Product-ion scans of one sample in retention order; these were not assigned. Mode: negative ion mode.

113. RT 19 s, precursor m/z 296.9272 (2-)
(92.9266,1000), (94.9237,123), (96.9206,105), (116.9713,200)

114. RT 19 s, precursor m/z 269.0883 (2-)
(89.0230,412), (92.9266,1000), (94.9237,679), (150.8858,52), (152.8829,81)

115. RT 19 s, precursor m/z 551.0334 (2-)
(59.0124,287), (92.9267,67), (94.9237,63), (116.9712,124), (141.0158,1000),
(222.9364,290), (223.0183,86), (246.9818,32), (304.9398,130)

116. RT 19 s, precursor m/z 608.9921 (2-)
(59.0123,66), (92.9266,168), (94.9240,73), (116.9712,1000), (141.0158,207),
(198.8917,249), (198.9752,86), (222.9359,149), (280.8961,267), (280.9794,66),
(304.9401,63), (362.8985,35)

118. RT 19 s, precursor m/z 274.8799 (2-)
(92.9267,338), (94.9237,1000), (96.9206,65), (152.8826,93)

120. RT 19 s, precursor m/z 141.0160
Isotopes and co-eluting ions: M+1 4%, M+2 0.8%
(59.0124,1000)

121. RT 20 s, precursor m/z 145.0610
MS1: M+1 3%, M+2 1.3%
(58.0283,124), (67.0286,48), (72.0076,74), (74.0234,205), (82.0284,103),
(84.0441,398), (86.0234,57), (97.0391,55), (98.0236,56), (99.0553,66),
(101.0708,196), (101.0764,37), (107.0236,35), (109.0394,443), (125.0344,186),
(127.0501,1000), (128.0340,526), (145.0607,896)

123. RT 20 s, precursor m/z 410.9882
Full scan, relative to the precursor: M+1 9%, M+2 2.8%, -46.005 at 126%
(59.0124,369), (141.0158,856), (164.9776,44), (182.9883,62), (204.9697,51),
(246.9809,1000), (247.0064,62), (328.9842,59), (347.8812,40)

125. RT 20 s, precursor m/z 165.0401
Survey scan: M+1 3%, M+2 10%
(74.9893,57), (75.0073,35), (91.0207,42), (93.0000,66), (149.0085,1000),
(165.0399,168)

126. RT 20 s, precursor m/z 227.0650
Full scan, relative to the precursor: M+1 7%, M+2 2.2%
(109.0394,44), (125.0349,33), (127.0500,237), (128.0343,96), (145.0609,1000),
(145.0974,97)

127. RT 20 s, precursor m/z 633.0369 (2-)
(59.0124,278), (92.9268,33), (94.9239,36), (116.9714,107), (141.0158,1000),
(222.9366,416), (223.0194,125), (246.9816,65), (304.9402,289), (386.9403,35)

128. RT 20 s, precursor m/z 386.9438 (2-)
(59.0124,592), (116.9711,80), (141.0158,1000), (222.9363,97)

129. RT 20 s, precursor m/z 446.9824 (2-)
(59.0123,83), (92.9267,93), (94.9237,131), (116.9713,99), (118.9682,1000),
(141.0156,138), (182.2897,36), (200.8889,219), (200.9719,38), (282.8925,91)

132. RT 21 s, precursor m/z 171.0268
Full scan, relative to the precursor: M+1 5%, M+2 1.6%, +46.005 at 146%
(89.0230,1000)

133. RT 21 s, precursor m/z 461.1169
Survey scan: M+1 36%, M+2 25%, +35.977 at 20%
(89.0414,753), (92.9266,810), (116.9712,495), (198.8912,81), (281.0157,220),
(282.9969,75), (339.0027,133), (355.0369,62), (371.0661,1000), (375.0226,58),
(445.0829,94)

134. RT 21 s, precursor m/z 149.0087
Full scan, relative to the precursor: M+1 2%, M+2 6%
(59.0123,34), (65.0131,24), (71.0124,27), (74.9856,13), (74.9893,59),
(89.0230,184), (93.0000,85), (149.0085,1000)

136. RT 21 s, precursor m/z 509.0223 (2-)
(59.0124,263), (116.9710,75), (141.0158,1000), (180.9252,57), (222.9374,118),
(223.0197,40), (246.9817,71), (262.9300,63), (304.9388,49)

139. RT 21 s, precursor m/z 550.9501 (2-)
(59.0124,265), (116.9712,114), (141.0158,1000), (222.9364,240), (223.0196,87),
(246.9816,32), (304.9402,107)

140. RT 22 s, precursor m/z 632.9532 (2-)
(59.0124,198), (116.9714,129), (141.0158,1000), (222.9363,421), (223.0200,127),
(246.9819,69), (304.9400,276), (305.0229,48), (328.9843,31), (386.9450,36)

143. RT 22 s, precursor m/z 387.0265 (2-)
(59.0124,556), (116.9712,98), (141.0158,1000), (222.9364,123)

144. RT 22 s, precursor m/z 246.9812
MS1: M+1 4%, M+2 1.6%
(59.0124,1000), (141.0158,444)

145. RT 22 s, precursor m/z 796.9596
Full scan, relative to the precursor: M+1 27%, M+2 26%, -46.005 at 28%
(59.0123,236), (116.9708,181), (141.0159,1000), (222.9364,603), (223.0193,171),
(238.2629,131), (246.9804,181), (298.2522,114), (304.9403,833), (305.0244,225),
(346.9215,135), (358.3753,116), (386.9429,332), (427.1929,121), (502.6113,129)

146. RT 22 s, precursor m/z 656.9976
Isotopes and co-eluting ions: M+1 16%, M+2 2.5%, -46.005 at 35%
(59.0124,98), (141.0157,262), (246.9810,1000), (256.2729,39), (328.9010,78),
(328.9843,663), (351.8236,48), (386.9244,41), (410.9850,98), (554.4116,48),
(631.0848,47)

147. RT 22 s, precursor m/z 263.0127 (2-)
(59.0124,1000), (99.0052,62), (141.0158,400), (180.9260,45)

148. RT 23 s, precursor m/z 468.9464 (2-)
(59.0124,426), (116.9712,83), (141.0158,1000), (222.9362,182), (223.0201,40),
(304.9402,44)

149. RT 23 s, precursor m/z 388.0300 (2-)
(53.1068,45), (59.0124,659), (60.0158,159), (63.5249,42), (77.4335,43),
(77.4800,44), (82.1806,52), (92.1590,68), (107.1872,52), (116.9713,80),
(141.0157,1000), (142.0192,566), (149.2540,47), (176.4319,56), (222.9378,73),
(223.9406,63), (306.9267,52), (348.4683,54)

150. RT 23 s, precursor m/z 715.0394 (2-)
(53.6119,41), (59.0125,174), (64.1307,42), (76.6728,46), (81.7631,50),
(116.9713,148), (139.1535,46), (141.0158,1000), (212.2675,44), (222.9364,462),
(223.0201,120), (246.9819,64), (255.1528,63), (304.9403,413), (305.0236,70),
(328.9854,78), (386.9433,178), (612.9216,58)

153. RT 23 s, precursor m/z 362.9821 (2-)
(59.0124,76), (92.9266,109), (116.9712,1000), (141.0158,95), (198.8918,117)

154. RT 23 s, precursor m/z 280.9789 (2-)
(59.0124,104), (92.9265,196), (116.9711,1000), (141.0157,49), (198.8918,47)

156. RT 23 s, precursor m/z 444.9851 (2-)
(59.0124,60), (92.9268,68), (116.9712,1000), (141.0158,143), (198.8923,132),
(280.8967,49)

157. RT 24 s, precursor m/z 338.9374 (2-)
(84.9775,34), (92.9266,1000), (116.9711,310), (140.1676,42), (144.2328,36),
(182.4407,31), (183.5350,36), (198.8909,67), (227.2606,31), (252.3297,40),
(296.0666,39)

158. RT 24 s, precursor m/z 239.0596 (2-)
(59.0125,64), (91.0206,94), (116.9712,87), (223.0281,1000)

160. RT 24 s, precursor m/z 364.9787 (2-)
(59.0124,193), (75.7802,48), (92.9265,52), (94.9234,308), (100.0230,44),
(107.4600,47), (109.4762,42), (116.9714,85), (118.9682,1000), (127.2215,51),
(128.0445,47), (141.0161,86), (200.8888,249), (201.0248,270), (222.2807,54),
(241.4865,51)

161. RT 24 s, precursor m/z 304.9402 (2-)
(59.0124,1000), (116.9711,85), (141.0158,703)

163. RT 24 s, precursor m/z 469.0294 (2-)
(59.0124,427), (116.9712,81), (141.0158,1000), (222.9366,174), (223.0196,42),
(304.9395,50)

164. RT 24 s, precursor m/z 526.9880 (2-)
(54.1515,48), (57.7012,57), (77.3128,56), (92.9265,76), (103.8525,49),
(116.9712,1000), (141.0156,177), (163.2452,59), (198.8918,172), (198.9746,61),
(260.7271,69), (260.7786,56), (280.8965,127), (361.5229,64), (459.1166,62),
(464.6111,61)

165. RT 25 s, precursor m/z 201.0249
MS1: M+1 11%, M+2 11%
(59.0124,1000), (94.9237,51), (118.9683,146), (157.0350,46), (159.0140,42),
(201.0251,97)

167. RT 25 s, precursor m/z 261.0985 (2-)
(73.5216,51), (92.9999,92), (94.9235,59), (96.9210,52), (103.1485,45),
(105.7806,55), (115.5692,52), (120.8870,48), (129.3547,56), (149.8334,50),
(150.9878,1000), (159.9489,49), (241.7039,51), (243.0886,249), (261.0984,718),
(279.1117,70)

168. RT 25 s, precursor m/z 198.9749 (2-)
(59.0124,128), (63.8621,33), (63.9601,35), (65.4415,33), (67.9639,41),
(86.9004,38), (87.6352,46), (92.9267,172), (105.3740,43), (113.6069,37),
(114.2119,44), (116.9277,51), (116.9712,1000), (117.0544,67), (124.4610,45),
(124.9247,45), (128.3564,44), (174.2911,60)

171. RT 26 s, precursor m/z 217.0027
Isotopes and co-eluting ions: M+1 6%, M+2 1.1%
(57.9525,40), (59.0124,1000), (68.9431,36), (106.9234,39), (132.9809,47),
(174.9916,421), (217.0032,117)

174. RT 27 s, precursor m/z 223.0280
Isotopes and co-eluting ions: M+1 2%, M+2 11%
(59.0124,841), (74.9892,29), (92.9998,49), (141.0158,276), (149.0087,45),
(223.0280,1000)

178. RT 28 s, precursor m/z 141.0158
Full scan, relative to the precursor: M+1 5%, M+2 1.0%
(59.0124,1000)

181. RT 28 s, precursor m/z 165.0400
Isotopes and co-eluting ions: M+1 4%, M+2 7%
(74.9893,56), (91.0206,43), (92.9999,70), (149.0085,1000), (165.0399,156)

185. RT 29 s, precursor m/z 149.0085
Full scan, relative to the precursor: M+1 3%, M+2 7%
(65.0130,37), (65.9970,35), (67.0287,10), (74.9893,42), (84.0440,9),
(91.0288,25), (92.9998,78), (107.0600,18), (131.0605,21), (149.0085,1000)

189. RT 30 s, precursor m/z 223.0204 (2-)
(59.0124,1000), (74.9893,105), (92.9999,105), (141.0158,282), (149.0085,98),
(206.9967,54), (241.0382,55)

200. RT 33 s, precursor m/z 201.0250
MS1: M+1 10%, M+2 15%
(59.0124,1000), (157.0342,41), (159.0137,59), (201.0247,119)

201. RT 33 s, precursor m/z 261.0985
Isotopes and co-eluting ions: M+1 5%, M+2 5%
(59.0044,80), (74.9895,81), (147.8170,96), (150.9876,1000), (166.1503,91),
(243.0880,266), (261.0985,772)

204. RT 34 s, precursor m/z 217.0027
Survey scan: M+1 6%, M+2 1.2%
(59.0124,1000), (132.9808,35), (174.9916,353), (217.0019,139)

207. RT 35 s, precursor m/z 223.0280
(59.0124,130), (74.9893,40), (92.9999,45), (141.0157,44), (149.0085,39),
(206.9959,23), (223.0279,1000)

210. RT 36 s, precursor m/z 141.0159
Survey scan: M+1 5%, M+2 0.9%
(59.0124,1000)

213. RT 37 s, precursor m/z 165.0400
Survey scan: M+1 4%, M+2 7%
(74.9893,52), (91.0207,39), (93.0000,74), (149.0085,1000), (165.0399,161)

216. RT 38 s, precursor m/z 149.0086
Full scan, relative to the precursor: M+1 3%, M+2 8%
(65.0130,62), (65.9821,18), (66.0335,20), (67.0286,22), (74.9893,53),
(91.0289,22), (93.0000,61), (116.8661,18), (131.0603,27), (133.9454,18),
(149.0085,1000)

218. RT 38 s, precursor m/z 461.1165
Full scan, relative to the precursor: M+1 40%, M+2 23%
(55.9038,36), (89.0414,810), (281.0154,217), (339.0017,176), (371.0663,1000),
(445.0874,92)

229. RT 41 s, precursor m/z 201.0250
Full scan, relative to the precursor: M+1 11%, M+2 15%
(59.0124,1000), (157.0345,54), (159.0141,57), (201.0249,123)

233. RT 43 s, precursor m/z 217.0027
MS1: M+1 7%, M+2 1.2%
(59.0124,1000), (174.9915,381), (217.0025,175)

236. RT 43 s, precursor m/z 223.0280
(59.0125,53), (64.9848,7), (74.9893,47), (79.9217,6), (93.0000,27),
(105.1063,6), (141.0160,12), (149.0086,31), (206.9967,32), (223.0280,1000)

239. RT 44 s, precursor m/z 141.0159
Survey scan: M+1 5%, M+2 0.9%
(59.0124,1000)

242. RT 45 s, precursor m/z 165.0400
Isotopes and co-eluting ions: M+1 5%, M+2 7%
(74.9893,60), (91.0207,38), (93.0000,62), (149.0085,1000), (165.0400,169)

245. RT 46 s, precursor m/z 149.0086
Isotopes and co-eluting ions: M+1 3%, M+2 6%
(65.0130,164), (65.9970,134), (91.0287,110), (92.9998,127), (131.0598,61),
(149.0086,1000)

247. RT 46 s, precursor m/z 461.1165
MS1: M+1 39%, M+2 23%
(89.0414,802), (169.8147,44), (276.0613,43), (281.0158,269), (282.9955,63),
(339.0030,130), (355.0344,49), (357.0105,49), (371.0660,1000), (445.0833,110),
(461.1128,57)

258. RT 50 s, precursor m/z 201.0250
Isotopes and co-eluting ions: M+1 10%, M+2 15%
(59.0124,1000), (157.0342,41), (159.0137,45), (201.0247,98)

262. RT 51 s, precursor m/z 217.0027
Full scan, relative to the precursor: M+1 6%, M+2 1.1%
(59.0124,1000), (132.9807,33), (174.9916,414), (217.0031,147)

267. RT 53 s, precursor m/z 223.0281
(59.0124,31), (74.9893,32), (92.9999,33), (141.0156,9), (149.0083,32),
(206.9970,22), (223.0279,1000)

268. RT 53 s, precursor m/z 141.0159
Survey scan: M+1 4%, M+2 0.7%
(59.0124,1000)

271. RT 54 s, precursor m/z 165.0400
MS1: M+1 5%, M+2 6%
(74.9892,49), (93.0000,57), (149.0085,1000), (165.0400,164)

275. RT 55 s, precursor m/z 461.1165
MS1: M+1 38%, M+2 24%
(89.0414,698), (97.1100,53), (97.1169,47), (103.8817,45), (281.0161,253),
(282.9951,95), (290.2015,48), (292.3290,49), (324.0504,58), (339.0049,169),
(355.0351,76), (357.7699,58), (371.0662,1000), (445.0842,99)

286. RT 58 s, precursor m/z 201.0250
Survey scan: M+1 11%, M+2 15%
(59.0124,1000), (157.0346,41), (159.0137,53), (201.0248,112)

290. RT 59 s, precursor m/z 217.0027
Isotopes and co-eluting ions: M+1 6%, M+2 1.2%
(59.0124,1000), (174.9916,397), (217.0025,179)

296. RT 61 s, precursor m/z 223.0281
(59.0123,23), (74.9859,7), (74.9893,39), (93.0001,50), (93.0053,10),
(149.0083,31), (206.9961,20), (223.0280,1000)

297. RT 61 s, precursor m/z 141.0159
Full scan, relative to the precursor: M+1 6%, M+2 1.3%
(59.0124,1000)

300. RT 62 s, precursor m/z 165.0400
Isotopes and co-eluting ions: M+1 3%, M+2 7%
(74.9892,59), (91.0208,44), (93.0001,62), (149.0085,1000), (165.0401,156)

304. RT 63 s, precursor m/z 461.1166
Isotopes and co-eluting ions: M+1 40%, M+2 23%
(89.0414,841), (151.1105,43), (281.0158,264), (304.3574,42), (319.7146,56),
(339.0022,163), (371.0658,1000), (371.1100,76), (445.0861,83), (461.1153,57)

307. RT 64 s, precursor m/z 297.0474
(149.0084,953), (212.0941,141), (264.9849,467), (281.0149,315), (297.0473,1000)

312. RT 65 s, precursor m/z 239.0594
(91.0207,102), (223.0280,1000)

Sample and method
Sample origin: Homo sapiens
Mass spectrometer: Thermo Scientific Q Exactive Orbitrap
Preparation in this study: 40 µL CSF extracted with cold MeOH:MeCN:H2O (5:3:2), shaken, centrifuged; supernatant analysed by UHPLC-MS on Q Exactive or Exploris 120, positive and negative modes, metabolomics, lipidomics and oxylipin panels.
Run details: treatment: intracerebroventricular transplantation of allogeneic neural stem cells; method: lipidomics negative mode; time: 1 month after transplantation; clinical group: secondary progressive multiple sclerosis; material: cerebrospinal fluid
Data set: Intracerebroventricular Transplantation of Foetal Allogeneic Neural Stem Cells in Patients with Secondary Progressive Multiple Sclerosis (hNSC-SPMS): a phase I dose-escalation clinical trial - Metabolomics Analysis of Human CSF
